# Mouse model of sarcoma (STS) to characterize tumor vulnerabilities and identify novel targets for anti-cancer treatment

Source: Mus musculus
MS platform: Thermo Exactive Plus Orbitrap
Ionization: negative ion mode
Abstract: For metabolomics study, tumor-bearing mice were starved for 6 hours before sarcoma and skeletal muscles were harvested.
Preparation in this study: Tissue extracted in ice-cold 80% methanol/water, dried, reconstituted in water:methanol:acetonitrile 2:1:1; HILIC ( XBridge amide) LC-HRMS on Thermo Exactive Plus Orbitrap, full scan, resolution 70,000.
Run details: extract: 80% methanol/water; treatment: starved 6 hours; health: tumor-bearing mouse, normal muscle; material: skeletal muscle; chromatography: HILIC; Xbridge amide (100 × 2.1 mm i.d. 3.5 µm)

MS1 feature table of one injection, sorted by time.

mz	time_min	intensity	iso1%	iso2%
299.259	2.95	4.9e4	-	-
185.112	2.95	3.9e4	-	-
608.357	2.97	3.3e5	29	-
145.051	2.97	2.2e5	-	-
297.244	2.97	1.6e5	-	-
500.359	2.97	1.5e5	-	-
197.155	2.97	1.0e5	-	-
87.045	2.97	6.6e4	-	-
502.375	2.97	4.8e4	-	-
301.104	2.97	4.7e4	-	-
151.051	2.97	4.7e4	-	-
596.394	2.97	2.2e4	-	-
247.014	2.97	2.2e4	-	-
165.041	2.97	1.3e4	-	-
241.083	2.99	2.4e5	-	-
530.369	2.99	1.1e5	-	-
331.115	2.99	7.5e4	-	-
598.373	2.99	6.8e4	-	-
784.496	2.99	5.1e4	-	-
171.015	2.99	1.6e4	-	-
295.228	3.01	1.3e5	-	-
498.344	3.01	7.9e4	-	-
612.354	3.03	1.9e4	-	-
89.012	3.05	1.5e5	-	-
89.015	3.07	3.4e5	-	-
87.045	3.07	5.8e4	-	-
89.001	3.07	5.6e4	-	-
528.354	3.07	5.4e4	-	-
201.026	3.07	4.9e4	-	-
582.343	3.07	4.8e4	-	-
552.330	3.07	4.4e4	-	-
133.051	3.07	4.1e4	-	-
540.330	3.07	4.0e4	-	-
271.228	3.09	1.3e5	-	-
474.344	3.09	1.2e5	-	-
291.057	3.09	8.1e4	-	-
504.354	3.09	6.7e4	-	-
886.562	3.09	4.4e4	82	-
477.282	3.09	4.3e4	-	-
256.134	3.09	1.4e4	-	-
